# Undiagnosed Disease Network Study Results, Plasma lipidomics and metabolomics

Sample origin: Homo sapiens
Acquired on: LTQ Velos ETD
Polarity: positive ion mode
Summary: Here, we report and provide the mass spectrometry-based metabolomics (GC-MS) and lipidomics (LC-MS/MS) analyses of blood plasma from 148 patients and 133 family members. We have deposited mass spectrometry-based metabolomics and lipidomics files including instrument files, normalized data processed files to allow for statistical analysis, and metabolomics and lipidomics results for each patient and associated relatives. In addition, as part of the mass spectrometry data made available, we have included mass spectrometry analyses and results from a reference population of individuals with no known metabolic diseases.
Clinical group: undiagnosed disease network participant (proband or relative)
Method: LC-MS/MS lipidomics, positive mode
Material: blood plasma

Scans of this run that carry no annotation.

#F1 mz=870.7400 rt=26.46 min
strong, above 25% of base peak: [853.5380]
medium, 5-25%: [548.3992, 572.4230, 573.4391, 574.4423, 575.4336, 576.4431, 577.4245, 596.4013, 597.4179, 835.6088]
weak, below 5%: [547.4559, 549.3956, 571.4069, 595.3924, 598.4191, 599.4030, 854.2396]

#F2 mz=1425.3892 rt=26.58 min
strong, above 25% of base peak: [147.0653, 149.0445, 207.0322, 221.0838, 225.0423, 239.0945, 281.0509, 282.0510, 285.0095, 299.0619, 341.0170, 355.0692, 359.0282]
medium, 5-25%: [222.0844, 266.9987, 286.0096, 326.9636, 342.0172, 344.9749, 356.0697, 400.9848, 415.0359]

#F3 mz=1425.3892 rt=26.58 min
strong, above 25% of base peak: [149.0446, 207.0320, 221.0840, 225.0425, 239.0946, 266.9984, 281.0506, 285.0089, 299.0611, 341.0171, 355.0694, 359.0280, 400.9838]
medium, 5-25%: [147.0655, 222.0845, 282.0505, 300.0618, 326.9644, 342.0181, 344.9756, 356.0699, 415.0362]

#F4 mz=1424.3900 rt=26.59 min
strong, above 25% of base peak: [341.0374, 355.0402, 429.0584, 503.0481]
medium, 5-25%: [324.9808, 326.9677, 369.0412, 414.9925]
weak, below 5%: [295.0601, 344.9579, 358.9782, 577.1257, 1391.0989]

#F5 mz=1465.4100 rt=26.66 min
strong, above 25% of base peak: [559.4383, 1398.8540, 1402.5736, 1448.0671]
medium, 5-25%: [557.4353, 854.7142, 1234.8883, 1405.3033, 1414.4758]

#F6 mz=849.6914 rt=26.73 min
strong, above 25% of base peak: [569.4678, 621.4919, 849.6859]
medium, 5-25%: [547.4626, 567.4537, 571.4731, 593.4543, 595.4866]
weak, below 5%: [545.4999, 549.4945, 568.4912, 570.5331, 572.4688, 573.4883, 594.4629, 597.5151, 599.4827, 622.5284, 623.5007, 832.8016]

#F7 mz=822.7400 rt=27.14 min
strong, above 25% of base peak: [522.4139, 523.4135, 524.4267, 525.4093, 548.4208, 549.4210, 550.4342, 551.4246, 576.4662, 577.4559, 805.6102]
medium, 5-25%: [521.4205, 547.4036, 575.4485, 578.4388, 579.4932, 605.4967, 787.6458]
weak, below 5%: [520.3635, 604.5565]

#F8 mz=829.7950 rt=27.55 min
strong, above 25% of base peak: [523.4845, 570.5639]
medium, 5-25%: [569.9520]
weak, below 5%: [812.7701]

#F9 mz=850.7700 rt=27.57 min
strong, above 25% of base peak: [549.4529, 550.4642, 551.4266, 576.4614, 577.4503, 578.4634, 579.4559, 833.6215]
medium, 5-25%: [575.4780, 604.5006, 605.4736]
weak, below 5%: [552.4490, 553.4494, 603.5139]

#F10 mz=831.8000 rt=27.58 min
strong, above 25% of base peak: [524.4485, 525.4341, 570.5712, 571.5453, 572.5188]
medium, 5-25%: [523.4854, 549.5168, 575.4583, 814.7641]
weak, below 5%: [577.4357, 603.4788, 813.8899]

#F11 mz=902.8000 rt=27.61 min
strong, above 25% of base peak: [601.4949, 602.5023, 603.4998, 604.5209, 605.4885, 885.7316]
medium, 5-25%: [867.7149, 884.7522]

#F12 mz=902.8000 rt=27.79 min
strong, above 25% of base peak: [601.5413, 602.5278, 603.5355, 604.5385, 605.5389, 885.7619]
medium, 5-25%: [578.5680, 579.5483, 599.5229, 600.5613, 606.5560, 607.5581, 628.5522, 629.5534, 867.6891, 884.7783]
weak, below 5%: [577.5197]

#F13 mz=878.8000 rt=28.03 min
strong, above 25% of base peak: [577.5184, 578.5220, 579.5254, 604.5381, 605.5406]
medium, 5-25%: [95.0852, 265.2522, 266.2555, 603.5345]
weak, below 5%: [97.1009, 109.1010, 121.1011, 135.1165, 239.2363, 240.2402, 247.2417, 267.2589]

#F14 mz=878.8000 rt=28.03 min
strong, above 25% of base peak: [577.5419, 578.5207, 579.4665, 604.5264, 605.4914]
medium, 5-25%: [603.5712, 861.7058]
weak, below 5%: [860.8130]

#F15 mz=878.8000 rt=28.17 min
strong, above 25% of base peak: [577.5126, 578.5131, 579.4802, 604.5283, 605.5060]
medium, 5-25%: [576.5288, 580.4856, 581.4874, 603.5327, 861.7350]
weak, below 5%: [575.4937]

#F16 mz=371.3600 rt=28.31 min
strong, above 25% of base peak: [135.0453, 136.0317, 148.0288, 161.0942, 162.0964, 176.0750, 190.1144, 204.1353, 205.1685, 216.1680, 230.1376, 234.1820, 244.1811, 245.1665, 258.1951, 259.2043, 260.2072, 261.2257, 274.2170, 275.2145, 288.2530, 289.2643]

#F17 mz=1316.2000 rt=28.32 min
strong, above 25% of base peak: [1297.8042, 1298.8907]
medium, 5-25%: [313.1750, 425.4343, 650.4272, 674.4152, 969.1791, 1004.0979, 1062.1274, 1125.4225, 1142.8513, 1177.9435, 1184.9082, 1264.9752, 1270.8047, 1299.8940, 1300.9420]
weak, below 5%: [470.2929, 1129.0847, 1229.0062]

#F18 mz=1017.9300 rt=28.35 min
strong, above 25% of base peak: [369.3116, 649.5850]
medium, 5-25%: [493.4485, 565.5461, 647.5615]
weak, below 5%: [243.2629, 259.2192, 287.2639, 661.6092, 729.6285, 737.7454]

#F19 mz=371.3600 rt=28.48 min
strong, above 25% of base peak: [135.0159, 136.0392, 147.0368, 148.0097, 161.0563, 162.0376, 176.1137, 190.1091, 204.1834, 216.1001, 230.1267, 234.1605, 243.1664, 244.1434, 245.1505, 258.1674, 259.1832, 260.1938, 261.1745, 274.2288, 288.2040, 289.3029]

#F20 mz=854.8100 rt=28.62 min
strong, above 25% of base peak: [552.5065, 553.5098, 580.5376, 581.5408]
medium, 5-25%: [95.0852, 239.2368, 551.5029, 579.5339]
weak, below 5%: [97.1009, 109.1009, 123.1167, 240.2401]

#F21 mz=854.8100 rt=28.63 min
strong, above 25% of base peak: [552.4955, 553.4600, 580.5308, 581.4794]
medium, 5-25%: [551.5068, 579.5032]

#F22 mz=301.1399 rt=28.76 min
strong, above 25% of base peak: [301.1370]
medium, 5-25%: [240.2573, 241.1112, 245.1008, 255.2446, 283.1828, 284.3000]
weak, below 5%: [97.0905, 111.0339, 123.0845, 124.0751, 145.1466, 157.1745, 183.1721, 187.1595, 193.1924, 201.0667, 203.1460, 206.9959, 231.1724, 259.2603, 273.1733]

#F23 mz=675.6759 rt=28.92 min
strong, above 25% of base peak: [305.1683, 306.1924, 307.2284]
medium, 5-25%: [369.3393, 657.5331]
weak, below 5%: [370.3231, 371.3289, 658.6022, 667.6895]

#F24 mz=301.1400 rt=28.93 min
strong, above 25% of base peak: [121.0689, 189.1807, 205.1675, 219.1858, 240.2827, 283.2911]
medium, 5-25%: [81.1057, 95.1017, 97.1059, 122.9973, 135.0867, 149.0986, 165.1139, 175.1467, 177.1489, 191.2098, 203.0737, 217.1626, 244.2766, 245.2749, 259.2906, 273.2318]

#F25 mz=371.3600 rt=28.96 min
strong, above 25% of base peak: [135.0356, 136.0544, 147.1153, 148.0753, 161.1187, 162.0897, 189.1483, 190.1524, 204.1439, 216.1794, 230.1860, 234.2346, 243.1773, 244.2173, 245.2321, 258.2485, 259.2151, 260.2116, 261.2206, 274.2364, 288.2675, 289.2613]

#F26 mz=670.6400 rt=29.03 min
strong, above 25% of base peak: [303.1566, 370.2744]
medium, 5-25%: [369.3099, 371.2369, 555.3776, 610.3260, 652.5737]
weak, below 5%: [218.0510, 237.0446, 287.2746, 301.2506, 302.1374, 309.0192, 335.1550, 583.3569, 596.4257, 612.3591, 624.3507, 625.3965, 637.3708, 653.5143, 654.3127]

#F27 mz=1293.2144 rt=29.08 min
strong, above 25% of base peak: [1039.7562, 1041.6100, 1042.6604, 1059.6163, 1081.7292, 1082.7606, 1276.3313]
medium, 5-25%: [1053.7577, 1060.8363, 1063.7295, 1083.9761, 1096.9718, 1109.7350, 1128.9603, 1196.0382, 1223.8706, 1235.4177, 1236.7559, 1237.7474, 1253.0111, 1264.0195, 1275.2811]

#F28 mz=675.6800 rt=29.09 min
strong, above 25% of base peak: [305.2549, 306.2831, 307.2896]
medium, 5-25%: [657.5963]
weak, below 5%: [658.5847]

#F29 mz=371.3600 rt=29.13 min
strong, above 25% of base peak: [135.0546, 136.0575, 147.0443, 149.0760, 161.1232, 162.0968, 163.0947, 174.9890, 190.1129, 204.1633, 216.1554, 234.1858, 235.2249, 244.2311, 245.1984, 258.2791, 259.2346, 260.2437, 261.2623, 274.2832, 288.3289, 289.2728]

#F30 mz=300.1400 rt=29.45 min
strong, above 25% of base peak: [96.0277, 113.9608, 156.0166, 166.1611, 171.1712, 172.0026, 225.0176, 236.9780, 239.9944, 257.9433, 264.1899, 264.9395, 268.2174, 283.2295]
medium, 5-25%: [93.0716, 141.0279, 151.9861, 160.1210, 226.2181, 228.1072, 245.0182, 253.1815]

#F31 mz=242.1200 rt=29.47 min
strong, above 25% of base peak: [182.0206, 224.1056, 225.1403]
medium, 5-25%: [98.0680, 111.0163, 126.9880, 142.1028, 144.0956, 153.0406, 154.0394, 155.0813, 169.1671, 170.1709, 183.0046, 184.1103, 196.0717, 197.1364, 199.0740, 200.1051, 205.2009, 206.1591, 223.0376]

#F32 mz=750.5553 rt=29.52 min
strong, above 25% of base peak: [665.1354, 692.3914, 715.8900, 732.4601, 733.4846, 750.5480]
medium, 5-25%: [369.2495, 477.1863, 478.1959, 579.2800, 614.2827, 626.5974, 662.2258, 663.3719, 687.0523, 688.3340, 690.4459, 693.5791, 704.4766, 714.6495, 721.3068, 731.5019]

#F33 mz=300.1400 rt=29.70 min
strong, above 25% of base peak: [114.0216, 131.1070, 137.0945, 151.8674, 184.1260, 258.2036, 270.1131, 282.2046, 283.1006]
medium, 5-25%: [90.0972, 105.9798, 125.1100, 166.0274, 186.1198, 198.1173, 205.1832, 212.0527, 240.0714, 245.1740, 269.2104, 280.8815]
weak, below 5%: [130.0504]

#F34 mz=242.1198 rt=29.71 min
strong, above 25% of base peak: [182.0695, 224.1581, 225.1964]
medium, 5-25%: [98.1044, 113.0837, 138.1323, 168.9872, 183.1493, 184.0896, 185.1921, 196.1253, 197.1068, 200.1438, 205.1002, 206.0741, 207.2479]
weak, below 5%: [121.1264, 136.1111, 156.2034, 178.0492, 180.1942, 188.1476]

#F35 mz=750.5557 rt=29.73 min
strong, above 25% of base peak: [690.6825, 692.3817, 732.3615, 733.4684, 750.5480]
medium, 5-25%: [321.2046, 369.2534, 382.2988, 504.2182, 614.1788, 615.2100, 618.7064, 626.6187, 663.3981, 665.3937, 676.5718, 678.1889, 689.7773, 691.7687, 702.3740, 704.4474, 714.4009]

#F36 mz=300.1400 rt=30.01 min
strong, above 25% of base peak: [200.1498, 264.2478, 282.2877, 283.1076]
medium, 5-25%: [88.0959, 97.0231, 136.9071, 160.8400, 167.0142, 187.1386, 208.0343, 240.0486, 245.1449, 265.2389, 271.1165]
weak, below 5%: [208.9754]

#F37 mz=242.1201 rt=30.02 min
strong, above 25% of base peak: [181.9716, 224.1385]
medium, 5-25%: [169.1352, 182.9224, 184.0843, 196.0691, 200.1502, 225.0961]
weak, below 5%: [98.0560, 123.0604, 142.1566, 143.1042, 144.0700, 149.1287, 154.8225, 157.0907, 160.0320, 164.1542, 171.9748, 199.2420, 206.1660, 213.1215]

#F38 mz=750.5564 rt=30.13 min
strong, above 25% of base peak: [665.0089, 690.3378, 691.2572, 692.3084, 715.1305, 732.4003, 733.5205]
medium, 5-25%: [381.2342, 447.4260, 574.0524, 580.4083, 614.5407, 619.2422, 620.4421, 626.5717, 656.7348, 663.4674, 686.8195, 687.6231, 693.2654, 704.4644, 714.1177]

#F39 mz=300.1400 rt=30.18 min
strong, above 25% of base peak: [161.0145, 258.1709, 265.1584, 283.1374]
medium, 5-25%: [93.0210, 114.1006, 136.0047, 155.1088, 169.0239, 171.0183, 205.1201, 212.7864, 225.1319, 226.1214, 239.0240, 240.9872, 244.9662, 254.0855, 255.1912, 256.1830, 282.0870]
weak, below 5%: [211.1301]

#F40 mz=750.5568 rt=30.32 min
strong, above 25% of base peak: [663.5862, 665.2002, 690.4020, 692.4290, 715.5278, 732.6698, 733.7355]
medium, 5-25%: [283.1433, 297.3381, 437.3453, 529.2085, 588.3521, 614.3998, 615.2432, 626.6614, 634.6204, 672.6072, 676.5707, 689.7036, 691.4168, 714.2936, 731.5209]

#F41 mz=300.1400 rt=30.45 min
strong, above 25% of base peak: [101.0422, 114.0392, 226.1718, 240.9947, 265.0982, 282.0505, 283.2154]
medium, 5-25%: [106.0152, 138.0824, 197.0980, 222.0439, 240.1831, 254.1516, 256.3222, 257.1334, 258.1038, 258.9216, 262.1474, 270.0135]
weak, below 5%: [239.0332]

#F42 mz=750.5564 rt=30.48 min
strong, above 25% of base peak: [614.1897, 663.4620, 665.1537, 690.3992, 692.3960, 715.3499, 731.9027, 732.5668, 733.5601]
medium, 5-25%: [500.0057, 518.3842, 529.3137, 560.4280, 576.4727, 615.1494, 626.5985, 656.5960, 662.4569, 676.3671, 678.9002, 704.3832, 714.2642]

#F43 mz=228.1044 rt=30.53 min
strong, above 25% of base peak: [168.0979, 170.0454, 182.1170, 186.0364, 187.0858, 210.1794, 211.1621]
medium, 5-25%: [96.0864, 100.1385, 112.0414, 124.0692, 133.9609, 137.0811, 138.0737, 140.1309, 152.1884, 166.1751, 169.0745, 174.8557, 200.1450, 205.0810, 212.2584]

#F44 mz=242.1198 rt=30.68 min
strong, above 25% of base peak: [169.0868, 182.0190, 224.2502]
medium, 5-25%: [98.1295, 142.0447, 153.0670, 156.1559, 160.0147, 183.0400, 184.1255, 196.1817, 199.9680, 225.2537]
weak, below 5%: [82.0404, 106.0565, 113.0717, 127.0245, 144.0839, 148.9245, 185.1890, 194.8737, 197.1144]

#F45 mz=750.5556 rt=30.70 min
strong, above 25% of base peak: [663.4614, 690.0040, 692.5199, 693.3729, 704.4262, 715.6736, 731.6024, 732.4665, 733.5282]
medium, 5-25%: [371.2043, 614.2315, 615.1464, 626.5961, 635.4478, 664.6218, 674.5380, 690.6956, 691.5706, 705.9127, 714.5067, 716.4925, 720.6683]

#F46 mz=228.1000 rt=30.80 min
strong, above 25% of base peak: [167.9947, 170.0481, 182.0822, 186.1588, 187.0392, 192.1862, 193.0521, 210.1004, 211.1761]
medium, 5-25%: [84.1137, 109.1077, 115.1525, 124.0942, 125.0924, 137.0867, 139.9975, 142.0891, 153.9680, 166.8617, 168.9697, 184.1666, 196.1306]

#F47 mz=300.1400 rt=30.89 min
strong, above 25% of base peak: [240.2588, 258.1464, 282.1590, 283.0619]
medium, 5-25%: [111.0893, 146.0983, 158.8779, 161.1804, 205.1841, 212.0343, 235.2335, 240.9377, 272.1295]
weak, below 5%: [199.1781, 200.2167, 208.0217]

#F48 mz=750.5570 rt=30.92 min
strong, above 25% of base peak: [518.2687, 620.3322, 663.4207, 664.6778, 665.3724, 690.4106, 692.2938, 704.4642, 714.6363, 715.5313, 720.1260, 731.8132, 732.6119, 733.4440]
medium, 5-25%: [416.1120, 506.5091, 614.1354, 615.0344, 626.5774, 662.5220, 676.5564, 689.5156]

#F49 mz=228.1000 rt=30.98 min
strong, above 25% of base peak: [139.9686, 168.1615, 169.0160, 170.0299, 186.1422, 192.2181, 193.2036, 210.1085, 211.1987]
medium, 5-25%: [100.1295, 111.1149, 112.0261, 130.0072, 138.0768, 144.0422, 152.0597, 155.0178, 171.1433, 187.0325, 188.0406, 222.0355]
weak, below 5%: [128.9211]

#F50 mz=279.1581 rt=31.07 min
strong, above 25% of base peak: [149.0229]
weak, below 5%: [279.1560]

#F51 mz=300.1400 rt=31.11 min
strong, above 25% of base peak: [239.9164, 282.0750, 283.1641]
medium, 5-25%: [111.0832, 113.9805, 115.1119, 137.1022, 153.0116, 155.0124, 201.8762, 212.9778, 218.0280, 241.0468, 253.1493, 265.2211, 280.9158]
weak, below 5%: [165.0506, 226.0884, 245.0053]

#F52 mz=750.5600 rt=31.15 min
strong, above 25% of base peak: [561.2985, 664.9941, 690.3845, 691.3664, 692.4025, 714.5645, 732.5593, 733.6078]
medium, 5-25%: [181.1730, 437.2336, 479.1624, 523.4020, 528.9344, 614.4469, 620.3203, 626.5145, 636.5175, 662.6995, 663.4610, 693.3765, 706.5444, 709.2993]

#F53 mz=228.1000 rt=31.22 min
strong, above 25% of base peak: [168.0786, 170.1134, 182.1925, 183.1646, 187.0573, 210.1018, 211.1714]
medium, 5-25%: [112.0776, 124.9945, 127.9326, 138.0539, 139.1453, 140.1239, 146.0264, 154.1675, 155.1237, 156.1565, 169.0400, 171.1652, 175.1479, 188.0884, 196.1656]

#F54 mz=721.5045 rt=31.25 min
strong, above 25% of base peak: [123.0418, 181.0847, 195.0997, 197.0785, 211.0950, 253.1425, 255.1192, 357.1467, 371.1631, 372.1661, 385.1747, 658.2617, 661.4257]
medium, 5-25%: [119.0856, 137.0567, 150.8456, 172.8829, 269.1324, 466.4916, 469.1994, 595.3324, 693.1919]

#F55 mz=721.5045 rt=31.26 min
strong, above 25% of base peak: [661.5204, 721.5012]
medium, 5-25%: [401.2394, 489.3330, 491.3517, 533.3197, 585.0903, 589.2530, 591.3217, 595.3195, 597.5371, 633.4655, 636.3240, 637.2480, 647.2705, 663.3470, 677.4329, 685.4869, 694.5543, 702.5616, 703.4982, 704.5242]

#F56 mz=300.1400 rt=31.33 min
strong, above 25% of base peak: [245.2112, 282.0734, 283.1747]
medium, 5-25%: [112.0896, 114.0290, 141.1668, 164.9689, 167.0502, 180.1358, 209.1581, 213.1281, 225.1664, 226.1856, 238.0078, 240.2866, 251.2554, 257.2776, 264.2705, 265.2052, 269.2075]
weak, below 5%: [236.7796, 244.3058]

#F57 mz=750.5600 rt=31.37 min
strong, above 25% of base peak: [614.2833, 615.1020, 663.3505, 665.0289, 690.6837, 692.2578, 715.5349, 732.6048, 733.5897]
medium, 5-25%: [327.2302, 445.9702, 515.9548, 618.5052, 620.3055, 632.3954, 665.9229, 669.4249, 676.0696, 689.6576, 706.4103, 714.6884, 741.3590]

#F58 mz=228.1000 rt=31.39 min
strong, above 25% of base peak: [168.1572, 170.1446, 186.1825, 187.0469, 192.1465, 210.0555, 211.2665]
medium, 5-25%: [101.0336, 112.1496, 139.1084, 140.1781, 141.1675, 153.1050, 169.1200, 175.1319, 182.1089, 188.0477, 193.1396, 205.1887]
weak, below 5%: [97.0286, 128.1454, 181.2320]

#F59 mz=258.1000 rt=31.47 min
strong, above 25% of base peak: [240.0968, 241.1014]
medium, 5-25%: [125.1514, 128.0540, 128.9486, 137.1195, 167.0392, 176.1241, 185.1731, 186.1201, 197.0140, 198.0782, 200.1476, 213.1283, 214.0185, 215.9876, 216.7907, 223.1597, 229.9936, 239.2497]
weak, below 5%: [212.1324, 217.8801]

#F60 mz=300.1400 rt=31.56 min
strong, above 25% of base peak: [84.0727, 125.1092, 137.1488, 167.8282, 184.1134, 194.9850, 202.0575, 208.1023, 212.1721, 213.1429, 242.0078, 244.1690, 245.1198, 254.1576, 255.1162, 256.1937, 257.1088, 282.1818, 283.1490]
medium, 5-25%: [140.0831, 155.0296, 210.0959]

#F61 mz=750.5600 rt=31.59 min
strong, above 25% of base peak: [614.1136, 663.5114, 664.5558, 665.3379, 690.3623, 691.5042, 692.3876, 714.3766, 715.5386, 731.9772, 732.7380, 733.6504]
medium, 5-25%: [442.4916, 562.4021, 602.5521, 615.1120, 618.5383, 620.4937, 626.6394, 636.4125, 666.5748, 696.7173]

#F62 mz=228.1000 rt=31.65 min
strong, above 25% of base peak: [168.0237, 169.0513, 170.0363, 182.1692, 186.0957, 192.2294, 193.2070, 209.9908, 211.0223]
medium, 5-25%: [72.9773, 97.0949, 100.0281, 102.0803, 111.0739, 112.0546, 123.1209, 140.0977, 171.0224, 186.9691, 194.8581, 205.1246]
weak, below 5%: [196.2049]

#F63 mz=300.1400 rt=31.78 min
strong, above 25% of base peak: [240.0356, 282.1888, 283.1763]
medium, 5-25%: [114.0491, 117.9980, 198.1482, 245.0851, 254.2101]
weak, below 5%: [125.0276, 127.0948, 155.0130, 169.0156, 226.0911, 238.0688, 241.1930, 264.1826]
